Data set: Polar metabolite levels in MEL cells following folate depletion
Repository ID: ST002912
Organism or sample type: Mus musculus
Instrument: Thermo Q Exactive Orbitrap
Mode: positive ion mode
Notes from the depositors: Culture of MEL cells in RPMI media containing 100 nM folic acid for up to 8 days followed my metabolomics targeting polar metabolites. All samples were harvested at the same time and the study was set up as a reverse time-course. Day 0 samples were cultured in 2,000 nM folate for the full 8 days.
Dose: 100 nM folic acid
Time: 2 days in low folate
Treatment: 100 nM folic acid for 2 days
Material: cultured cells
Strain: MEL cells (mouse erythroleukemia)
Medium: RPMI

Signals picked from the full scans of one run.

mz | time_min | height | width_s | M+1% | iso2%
180.102 | 2.10 | 1.1e6 | 10 | - | -
344.227 | 2.13 | 3.0e6 | 7 | 17 | 3
193.143 | 2.13 | 1.1e6 | 7 | - | -
135.101 | 2.15 | 1.4e6 | 7 | - | -
300.201 | 2.17 | 3.3e6 | 6 | 13 | 27
278.196 | 2.17 | 1.9e6 | 4 | 17 | -
283.175 | 2.17 | 1.1e6 | 6 | - | -
380.255 | 2.18 | 1.0e6 | 9 | 22 | -
239.149 | 2.20 | 6.5e6 | 6 | 12 | -
256.175 | 2.20 | 3.5e6 | 4 | 10 | 3
275.142 | 2.20 | 2.2e6 | 3 | 14 | -
284.206 | 2.20 | 1.9e6 | 4 | 11 | 5
284.196 | 2.20 | 1.4e6 | 10 | 15 | -
243.099 | 2.20 | 9.9e5 | 6 | - | -
192.159 | 2.22 | 1.4e6 | 9 | - | -
239.139 | 2.22 | 1.0e6 | 10 | - | -
196.097 | 2.22 | 9.6e5 | 13 | - | -
118.086 | 2.25 | 4.1e6 | 29 | - | -
195.123 | 2.32 | 1.6e7 | 16 | 8 | -
212.149 | 2.34 | 1.4e6 | 16 | 11 | -
240.180 | 2.37 | 2.7e6 | 16 | - | -
114.091 | 2.42 | 1.8e6 | 15 | 8 | -
124.087 | 2.46 | 2.0e6 | 6 | - | -
226.084 | 2.54 | 1.1e6 | 10 | 8 | -
181.026 | 2.54 | 1.0e6 | 10 | - | -
332.331 | 2.54 | 3.8e6 | 48 | - | -
197.128 | 2.56 | 3.2e6 | 17 | 12 | -
151.096 | 2.66 | 1.0e7 | 16 | 7 | -
183.113 | 2.66 | 9.9e6 | 16 | 10 | -
168.123 | 2.66 | 3.6e6 | 15 | 7 | -
196.154 | 2.66 | 2.0e6 | 15 | 9 | -
170.045 | 2.68 | 4.7e6 | 9 | 8 | -
251.123 | 2.73 | 7.0e6 | 18 | 9 | 2
298.096 | 2.73 | 4.5e6 | 16 | 11 | 4
188.055 | 2.73 | 3.5e6 | 20 | 10 | -
113.107 | 2.73 | 3.1e6 | 166 | 9 | -
124.087 | 2.73 | 1.4e6 | 6 | - | -
333.334 | 2.73 | 9.6e5 | 47 | - | -
130.086 | 2.80 | 4.2e6 | 20 | 6 | -
206.066 | 2.85 | 9.9e5 | 15 | 8 | -
280.175 | 2.88 | 1.6e6 | 41 | 15 | 1
202.180 | 2.95 | 2.9e6 | 23 | - | -
187.053 | 3.02 | 6.3e6 | 17 | - | -
123.055 | 3.05 | 6.1e7 | 10 | 7 | -
170.092 | 3.12 | 4.6e6 | 9 | 7 | -
355.063 | 3.22 | 3.2e6 | 13 | 20 | 4
170.081 | 3.51 | 7.0e6 | 6 | - | -
232.154 | 3.65 | 2.8e6 | 23 | - | -
170.081 | 3.68 | 4.0e7 | 15 | 9 | -
152.071 | 3.68 | 2.1e6 | 15 | 7 | -
118.123 | 3.68 | 1.2e6 | 17 | 7 | -
121.040 | 3.68 | 1.1e6 | 19 | 7 | -
139.050 | 3.70 | 1.2e6 | 22 | 9 | -
271.074 | 3.75 | 2.2e6 | 23 | - | -
168.065 | 3.80 | 2.4e6 | 16 | 9 | -
150.112 | 3.85 | 1.2e6 | 23 | - | -
124.087 | 3.87 | 1.7e6 | 10 | - | -
242.100 | 4.38 | 9.7e5 | 43 | 10 | -
134.027 | 4.41 | 9.9e5 | 30 | - | -
220.118 | 4.46 | 2.0e7 | 43 | 11 | 1
338.341 | 4.56 | 1.6e6 | 201 | 25 | -
245.095 | 4.58 | 2.8e6 | 42 | 12 | 5
139.123 | 4.63 | 1.5e6 | 98 | - | -
117.085 | 4.67 | 2.6e7 | 17 | 15 | -
233.162 | 4.67 | 1.7e6 | 12 | 9 | -
241.154 | 4.70 | 3.8e6 | 25 | - | -
215.139 | 4.72 | 2.7e6 | 26 | - | -
175.110 | 4.79 | 2.5e6 | 7 | - | -
139.123 | 4.84 | 1.7e6 | 6 | - | -
166.086 | 4.87 | 3.7e7 | 19 | 10 | -
120.081 | 4.87 | 1.1e7 | 17 | 8 | -
172.106 | 4.87 | 3.7e6 | 17 | 4 | 3
126.101 | 4.87 | 1.0e6 | 16 | - | -
176.113 | 4.89 | 4.6e7 | 19 | - | -
129.105 | 4.89 | 9.5e6 | 17 | - | -
175.110 | 4.89 | 3.5e6 | 13 | - | -
115.123 | 4.89 | 1.4e6 | 225 | - | -
118.086 | 5.23 | 3.8e6 | 22 | - | -
112.050 | 5.30 | 1.7e6 | 20 | 5 | -
142.063 | 5.30 | 1.6e6 | 19 | - | -
139.119 | 5.42 | 1.4e7 | 7 | - | -
88.076 | 5.47 | 1.1e6 | 63 | - | -
162.076 | 5.49 | 3.8e6 | 6 | - | -
132.102 | 5.57 | 4.8e7 | 19 | 7 | -
86.096 | 5.57 | 8.6e6 | 19 | - | -
118.086 | 5.57 | 4.7e6 | 26 | - | -
124.087 | 5.57 | 1.5e6 | 6 | - | -
139.119 | 5.59 | 2.4e7 | 14 | - | -
113.107 | 5.59 | 3.1e6 | 68 | - | -
171.113 | 5.59 | 2.3e6 | 395 | - | -
182.165 | 5.59 | 1.0e6 | 232 | - | -
259.103 | 5.64 | 3.1e6 | 17 | 10 | -
127.061 | 5.71 | 1.7e6 | 7 | - | -
116.071 | 5.71 | 1.1e6 | 10 | - | -
130.050 | 5.76 | 2.8e6 | 9 | - | -
204.123 | 5.78 | 3.5e6 | 20 | 10 | -
216.098 | 5.78 | 2.8e6 | 17 | 8 | -
116.071 | 5.78 | 2.0e6 | 4 | - | -
163.079 | 5.83 | 5.0e6 | 10 | - | -
130.159 | 5.88 | 1.9e6 | 31 | 8 | -
112.050 | 5.92 | 5.0e6 | 16 | 6 | -
127.061 | 5.95 | 8.4e6 | 19 | 4 | -
116.071 | 5.95 | 2.8e6 | 17 | 6 | -
86.096 | 5.97 | 1.0e7 | 16 | 6 | -
162.076 | 6.00 | 9.5e7 | 20 | - | -
130.050 | 6.00 | 4.5e6 | 20 | 4 | 1
145.049 | 6.00 | 2.7e6 | 27 | 7 | -
92.110 | 6.00 | 1.4e6 | 21 | - | -
184.064 | 6.00 | 1.1e6 | 16 | - | -
111.092 | 6.07 | 1.2e6 | 267 | - | -
133.105 | 6.09 | 3.1e6 | 20 | - | -
113.107 | 6.19 | 1.4e6 | 6 | - | -
150.058 | 6.23 | 1.1e7 | 9 | - | -
156.072 | 6.23 | 7.7e6 | 7 | - | -
113.107 | 6.26 | 1.5e6 | 55 | - | -
138.049 | 6.28 | 1.9e6 | 9 | - | -
192.050 | 6.28 | 1.2e6 | 32 | - | -
205.097 | 6.43 | 4.8e6 | 20 | - | -
138.049 | 6.43 | 3.0e6 | 9 | - | -
150.058 | 6.45 | 1.9e7 | 19 | 6 | 5
156.072 | 6.45 | 1.5e7 | 13 | - | -
188.071 | 6.45 | 2.3e6 | 22 | - | -
216.134 | 6.45 | 1.5e6 | 22 | - | -
133.032 | 6.45 | 1.3e6 | 23 | - | -
282.119 | 6.52 | 1.1e6 | 17 | - | -
222.097 | 6.59 | 5.1e6 | 22 | 9 | 2
267.155 | 6.62 | 6.4e6 | 19 | 11 | 1
204.086 | 6.62 | 6.4e6 | 22 | 9 | -
244.079 | 6.62 | 2.2e6 | 22 | 9 | -
186.076 | 6.62 | 2.0e6 | 22 | 10 | -
224.113 | 6.74 | 2.0e6 | 17 | 8 | -
152.057 | 6.76 | 1.6e6 | 7 | - | -
152.057 | 6.83 | 2.7e6 | 12 | 5 | -
115.123 | 6.83 | 1.5e6 | 96 | - | -
184.181 | 6.98 | 1.5e6 | 248 | - | -
188.176 | 7.11 | 2.1e6 | 205 | - | -
181.028 | 7.11 | 1.0e6 | 31 | 8 | -
219.097 | 7.15 | 1.6e6 | 13 | 8 | -
205.118 | 7.22 | 3.1e6 | 9 | 8 | -
189.087 | 7.22 | 2.3e6 | 9 | - | -
130.050 | 7.22 | 2.1e6 | 9 | - | -
122.084 | 7.26 | 7.0e6 | 7 | - | -
187.108 | 7.26 | 4.7e6 | 11 | 9 | -
139.050 | 7.26 | 4.3e6 | 9 | - | -
352.123 | 7.26 | 3.4e6 | 7 | 11 | 2
205.082 | 7.26 | 2.2e6 | 9 | 8 | -
190.107 | 7.26 | 1.7e6 | 9 | - | -
165.066 | 7.26 | 1.6e6 | 9 | - | -
118.086 | 7.30 | 1.3e7 | 16 | 6 | -
124.100 | 7.30 | 8.5e6 | 11 | - | -
194.048 | 7.30 | 1.8e6 | 11 | - | -
77.091 | 7.30 | 1.3e6 | 11 | - | -
72.081 | 7.30 | 1.2e6 | 14 | - | -
166.072 | 7.34 | 2.5e6 | 18 | 7 | -
74.096 | 7.34 | 2.3e6 | 32 | 6 | -
139.123 | 7.34 | 1.9e6 | 204 | - | -
240.109 | 7.34 | 1.7e6 | 18 | - | -
337.160 | 7.34 | 1.3e6 | 22 | - | -
111.092 | 7.34 | 1.1e6 | 105 | - | -
241.117 | 7.34 | 9.8e5 | 21 | - | -
116.074 | 7.37 | 4.1e6 | 16 | - | -
116.066 | 7.37 | 3.5e6 | 14 | - | -
116.064 | 7.37 | 1.1e6 | 11 | - | -
116.066 | 7.41 | 4.9e6 | 14 | - | -
231.134 | 7.41 | 2.5e6 | 16 | 15 | -
75.076 | 7.41 | 1.0e6 | 18 | - | -
138.053 | 7.41 | 1.0e6 | 14 | - | -
116.071 | 7.45 | 7.2e8 | 18 | 0 | 1
122.084 | 7.45 | 5.0e7 | 7 | - | -
117.074 | 7.45 | 4.5e7 | 18 | 3 | -
70.065 | 7.45 | 1.4e7 | 18 | 6 | -
241.154 | 7.45 | 4.6e6 | 21 | 14 | -
121.081 | 7.45 | 1.8e6 | 18 | - | -
152.047 | 7.45 | 1.3e6 | 224 | - | -
116.075 | 7.49 | 4.9e6 | 14 | - | -
116.037 | 7.49 | 1.7e6 | 14 | - | -
116.076 | 7.49 | 1.6e6 | 18 | - | -
786.163 | 7.49 | 1.1e6 | 18 | 39 | -
116.078 | 7.49 | 1.0e6 | 14 | - | -
217.118 | 7.49 | 9.8e5 | 25 | - | -
116.104 | 7.53 | 1.6e6 | 18 | - | -
189.123 | 7.53 | 1.1e6 | 14 | - | -
118.086 | 7.56 | 7.4e6 | 94 | - | -
182.081 | 7.68 | 4.1e7 | 14 | 10 | -
192.108 | 7.68 | 2.0e7 | 16 | - | -
165.055 | 7.68 | 6.2e6 | 11 | 9 | -
136.076 | 7.68 | 3.8e6 | 14 | 10 | -
174.085 | 7.68 | 2.2e6 | 16 | - | -
188.101 | 7.68 | 1.4e6 | 14 | - | -
191.105 | 7.68 | 1.2e6 | 14 | - | -
123.044 | 7.68 | 1.2e6 | 14 | - | -
122.081 | 7.72 | 7.7e6 | 14 | 5 | -
206.102 | 7.72 | 7.6e6 | 14 | 8 | -
145.099 | 7.72 | 1.8e6 | 16 | - | -
162.112 | 7.91 | 1.4e7 | 14 | 7 | -
810.132 | 7.95 | 2.7e6 | 16 | 26 | 10
144.982 | 7.95 | 1.3e6 | 140 | - | -
264.107 | 8.06 | 3.7e6 | 13 | 10 | 2
385.128 | 8.08 | 1.1e6 | 15 | 16 | -
252.107 | 8.10 | 1.1e6 | 14 | 10 | -
213.123 | 8.10 | 9.9e5 | 64 | 12 | -
173.092 | 8.18 | 6.6e6 | 16 | 8 | -
244.129 | 8.22 | 1.3e6 | 16 | 12 | 8
166.053 | 8.26 | 2.4e6 | 14 | 5 | 5
306.129 | 8.31 | 6.5e6 | 15 | 12 | 2
279.118 | 8.35 | 7.3e6 | 13 | 10 | 1
344.091 | 8.37 | 4.0e6 | 11 | 12 | 3
247.057 | 8.41 | 1.7e7 | 11 | 6 | 2
213.016 | 8.41 | 3.3e6 | 14 | 5 | -
269.039 | 8.41 | 2.2e6 | 10 | 6 | 2
230.042 | 8.41 | 1.1e6 | 14 | - | -
292.115 | 8.43 | 1.8e6 | 9 | 10 | -
254.069 | 8.49 | 2.2e7 | 17 | 8 | 4
390.114 | 8.49 | 2.4e6 | 16 | 15 | 3
276.051 | 8.49 | 1.2e6 | 13 | 9 | 4
574.094 | 8.49 | 1.2e6 | 14 | 17 | -
201.016 | 8.52 | 2.6e6 | 14 | 4 | -
247.140 | 8.56 | 6.2e6 | 14 | 9 | -
237.108 | 8.60 | 7.3e6 | 11 | 7 | -
253.103 | 8.60 | 1.7e6 | 16 | 10 | -
383.399 | 8.60 | 1.2e6 | 16 | 23 | 3
255.118 | 8.62 | 2.1e6 | 15 | 9 | -
238.092 | 8.64 | 2.8e6 | 18 | 9 | -
265.103 | 8.64 | 2.2e6 | 11 | 10 | -
208.045 | 8.68 | 1.2e6 | 14 | - | -
330.102 | 8.70 | 1.1e6 | 11 | 11 | -
212.095 | 8.71 | 2.1e7 | 25 | 8 | 5
174.040 | 8.71 | 1.3e7 | 14 | 7 | 1
210.061 | 8.71 | 1.1e7 | 14 | 7 | 2
192.050 | 8.71 | 9.5e6 | 16 | 7 | 1
274.092 | 8.71 | 3.3e6 | 10 | 11 | -
276.191 | 8.71 | 3.1e6 | 13 | 12 | -
302.070 | 8.71 | 2.8e6 | 10 | 7 | 3
225.071 | 8.71 | 1.9e6 | 16 | - | -
146.045 | 8.71 | 1.6e6 | 14 | - | -
190.035 | 8.71 | 1.2e6 | 16 | - | -
156.029 | 8.71 | 9.9e5 | 14 | - | -
198.097 | 8.75 | 2.4e7 | 11 | 7 | -
713.066 | 8.75 | 8.1e6 | 16 | 6 | 81
180.087 | 8.75 | 6.3e6 | 11 | 7 | -
709.072 | 8.75 | 3.8e6 | 14 | 9 | -
717.060 | 8.75 | 3.8e6 | 14 | - | -
226.128 | 8.75 | 2.8e6 | 11 | - | -
338.341 | 8.75 | 2.5e6 | 15 | 24 | 3
232.042 | 8.75 | 2.0e6 | 16 | - | -
145.049 | 8.75 | 1.9e6 | 9 | - | -
209.077 | 8.75 | 1.8e6 | 16 | - | -
719.057 | 8.75 | 1.5e6 | 16 | - | -
179.040 | 8.75 | 1.1e6 | 14 | - | -
444.056 | 8.75 | 1.0e6 | 14 | - | -
177.043 | 8.75 | 1.0e6 | 16 | - | -
338.050 | 8.77 | 2.8e6 | 12 | - | -
340.047 | 8.77 | 2.1e6 | 14 | - | -
336.053 | 8.77 | 1.4e6 | 12 | - | -
285.047 | 8.77 | 1.1e6 | 12 | - | -
203.052 | 8.79 | 8.2e6 | 11 | 6 | -
711.069 | 8.79 | 7.5e6 | 14 | - | -
74.096 | 8.79 | 2.8e6 | 73 | - | -
349.117 | 8.79 | 1.9e6 | 16 | - | -
310.113 | 8.79 | 1.8e6 | 12 | 13 | -
446.053 | 8.79 | 1.4e6 | 11 | - | -
383.115 | 8.79 | 1.4e6 | 7 | 9 | -
130.050 | 8.79 | 1.2e6 | 16 | - | -
74.060 | 8.79 | 1.1e6 | 16 | - | -
448.049 | 8.79 | 1.0e6 | 12 | - | -
332.146 | 8.79 | 1.0e6 | 12 | 13 | -
156.077 | 8.83 | 4.7e7 | 14 | 6 | -
165.088 | 8.83 | 2.2e7 | 14 | - | -
120.065 | 8.83 | 2.0e7 | 11 | - | -
440.060 | 8.83 | 4.6e6 | 7 | 18 | 11
125.076 | 8.83 | 3.6e6 | 16 | - | -
550.133 | 8.83 | 2.0e6 | 9 | - | -
110.071 | 8.83 | 2.0e6 | 14 | - | -
102.055 | 8.83 | 1.7e6 | 14 | - | -
458.122 | 8.83 | 1.4e6 | 10 | 15 | -
549.137 | 8.83 | 1.1e6 | 7 | - | -
439.064 | 8.83 | 1.1e6 | 8 | - | -
178.059 | 8.83 | 9.7e5 | 9 | - | -
446.159 | 8.85 | 1.3e7 | 8 | 17 | 5
258.110 | 8.87 | 1.4e9 | 16 | 9 | 1
441.162 | 8.87 | 1.9e7 | 11 | 20 | 3
336.087 | 8.87 | 8.0e6 | 12 | 10 | -
146.165 | 8.87 | 4.8e6 | 27 | - | -
380.112 | 8.87 | 4.1e6 | 14 | 20 | 4
445.163 | 8.87 | 3.7e6 | 8 | - | -
125.000 | 8.87 | 3.2e6 | 14 | - | -
184.073 | 8.87 | 2.2e6 | 16 | - | -
251.124 | 8.87 | 2.0e6 | 14 | - | -
118.079 | 8.87 | 1.7e6 | 16 | - | -
164.085 | 8.87 | 9.9e5 | 16 | - | -
284.106 | 8.88 | 1.2e7 | 14 | - | -
262.102 | 8.88 | 7.4e6 | 11 | 20 | -
362.083 | 8.90 | 2.1e7 | 14 | 10 | 3
361.087 | 8.90 | 5.3e6 | 16 | - | -
259.107 | 8.90 | 4.0e6 | 18 | - | -
104.107 | 8.90 | 3.7e6 | 20 | - | -
121.069 | 8.90 | 9.7e5 | 18 | - | -
258.128 | 8.92 | 2.7e6 | 16 | - | -
283.109 | 8.92 | 2.7e6 | 11 | - | -
296.065 | 8.92 | 2.5e6 | 16 | - | -
261.117 | 8.92 | 1.5e6 | 16 | - | -
523.198 | 8.92 | 1.4e6 | 11 | 16 | -
280.091 | 8.94 | 1.5e7 | 16 | 10 | 2
515.212 | 8.94 | 1.2e7 | 10 | 19 | -
86.060 | 8.94 | 6.5e6 | 9 | - | -
537.195 | 8.94 | 2.6e6 | 10 | 22 | -
132.076 | 8.94 | 2.4e6 | 11 | - | -
261.604 | 8.94 | 1.8e6 | 12 | - | -
258.218 | 8.94 | 1.5e6 | 15 | - | -
666.131 | 8.94 | 1.5e6 | 16 | - | -
768.121 | 8.94 | 1.4e6 | 16 | 26 | -
257.973 | 8.94 | 1.3e6 | 8 | - | -
258.124 | 8.98 | 8.0e6 | 16 | - | -
397.153 | 8.98 | 2.0e6 | 11 | 13 | -
257.996 | 8.98 | 1.8e6 | 9 | - | -
258.132 | 8.98 | 1.7e6 | 16 | - | -
132.065 | 9.02 | 1.9e8 | 16 | 5 | 1
114.055 | 9.02 | 3.6e6 | 14 | - | -
90.055 | 9.05 | 7.4e7 | 9 | 3 | -
165.088 | 9.05 | 1.0e7 | 14 | - | -
132.070 | 9.05 | 9.9e5 | 11 | - | -
129.066 | 9.09 | 2.1e7 | 14 | 5 | -
217.129 | 9.09 | 6.1e6 | 16 | 9 | -
94.062 | 9.09 | 1.8e6 | 11 | - | -
696.141 | 9.09 | 1.3e6 | 18 | 27 | -
90.055 | 9.13 | 6.8e7 | 16 | - | -
203.052 | 9.13 | 1.5e6 | 11 | - | -
146.092 | 9.17 | 4.1e6 | 7 | - | -
348.070 | 9.20 | 1.1e7 | 11 | 11 | 2
123.055 | 9.20 | 5.4e6 | 7 | - | -
118.086 | 9.20 | 5.0e6 | 14 | - | -
329.145 | 9.20 | 2.6e6 | 15 | 13 | 3
376.128 | 9.20 | 2.4e6 | 14 | 13 | 7
146.092 | 9.24 | 9.4e6 | 9 | 5 | -
74.096 | 9.24 | 2.0e6 | 14 | - | -
686.097 | 9.24 | 1.8e6 | 18 | 24 | -
73.789 | 9.24 | 1.5e6 | 7 | - | -
332.561 | 9.26 | 7.7e6 | 7 | 29 | -
664.116 | 9.28 | 6.3e7 | 16 | 24 | 6
131.053 | 9.28 | 5.1e6 | 7 | - | -
73.790 | 9.28 | 2.2e6 | 11 | - | -
169.058 | 9.32 | 1.4e6 | 16 | - | -
73.789 | 9.32 | 1.3e6 | 20 | - | -
104.107 | 9.36 | 2.8e7 | 18 | 5 | -
147.070 | 9.36 | 3.5e6 | 14 | - | -
348.140 | 9.36 | 2.0e6 | 16 | 17 | 1
220.081 | 9.36 | 1.2e6 | 14 | - | -
130.045 | 9.36 | 1.1e6 | 11 | - | -
147.068 | 9.36 | 1.0e6 | 14 | - | -
102.055 | 9.36 | 9.8e5 | 11 | - | -
147.076 | 9.39 | 4.7e8 | 16 | 6 | 1
130.050 | 9.39 | 1.7e8 | 16 | - | -
84.044 | 9.39 | 1.1e7 | 14 | 6 | -
148.073 | 9.39 | 3.6e6 | 16 | - | -
101.071 | 9.39 | 2.1e6 | 16 | - | -
144.982 | 9.39 | 1.5e6 | 23 | - | -
116.034 | 9.43 | 3.9e6 | 7 | - | -
378.083 | 9.43 | 2.9e6 | 29 | 19 | -
129.018 | 9.43 | 2.8e6 | 7 | - | -
87.055 | 9.43 | 2.7e6 | 7 | - | -
147.083 | 9.43 | 2.3e6 | 11 | - | -
250.047 | 9.43 | 1.1e6 | 12 | 12 | -
440.133 | 9.45 | 4.4e6 | 13 | 17 | -
361.057 | 9.45 | 3.2e6 | 24 | 16 | -
383.038 | 9.45 | 2.2e6 | 18 | 18 | 6
177.039 | 9.47 | 7.3e7 | 18 | 6 | 1
473.119 | 9.47 | 1.6e7 | 12 | 14 | 3
141.018 | 9.47 | 1.3e7 | 18 | 6 | -
194.066 | 9.47 | 1.0e7 | 18 | 6 | -
420.106 | 9.47 | 3.3e6 | 11 | 18 | 3
95.013 | 9.47 | 1.7e6 | 23 | - | -
214.995 | 9.47 | 1.3e6 | 20 | - | -
159.029 | 9.47 | 1.2e6 | 18 | - | -
361.182 | 9.47 | 1.1e6 | 11 | - | -
251.069 | 9.53 | 2.9e6 | 11 | - | -
493.110 | 9.53 | 2.1e6 | 11 | 23 | 4
133.061 | 9.55 | 1.8e8 | 14 | 4 | 1
87.055 | 9.55 | 1.1e7 | 11 | 3 | -
90.055 | 9.55 | 7.9e6 | 14 | 4 | -
155.043 | 9.55 | 4.0e6 | 11 | - | -
74.024 | 9.55 | 1.5e6 | 14 | - | -
134.058 | 9.55 | 1.2e6 | 14 | - | -
84.044 | 9.58 | 2.4e6 | 9 | - | -
375.053 | 9.60 | 2.7e6 | 18 | 12 | -
199.021 | 9.62 | 2.1e7 | 18 | 6 | 1
372.044 | 9.62 | 2.2e6 | 18 | 26 | -
284.028 | 9.62 | 9.9e5 | 19 | - | -
308.076 | 9.66 | 5.0e6 | 9 | - | -
308.072 | 9.66 | 4.7e6 | 11 | - | -
179.048 | 9.66 | 4.0e6 | 14 | - | -
76.022 | 9.66 | 2.5e6 | 11 | - | -
567.050 | 9.66 | 2.1e6 | 25 | - | -
104.071 | 9.66 | 1.9e6 | 16 | - | -
308.067 | 9.66 | 1.9e6 | 10 | - | -
391.018 | 9.66 | 1.7e6 | 27 | 18 | -
233.059 | 9.66 | 1.5e6 | 11 | - | -
425.044 | 9.66 | 1.3e6 | 14 | 9 | -
308.062 | 9.66 | 1.1e6 | 10 | - | -
162.022 | 9.66 | 1.0e6 | 14 | - | -
308.091 | 9.70 | 6.9e8 | 10 | 11 | 4
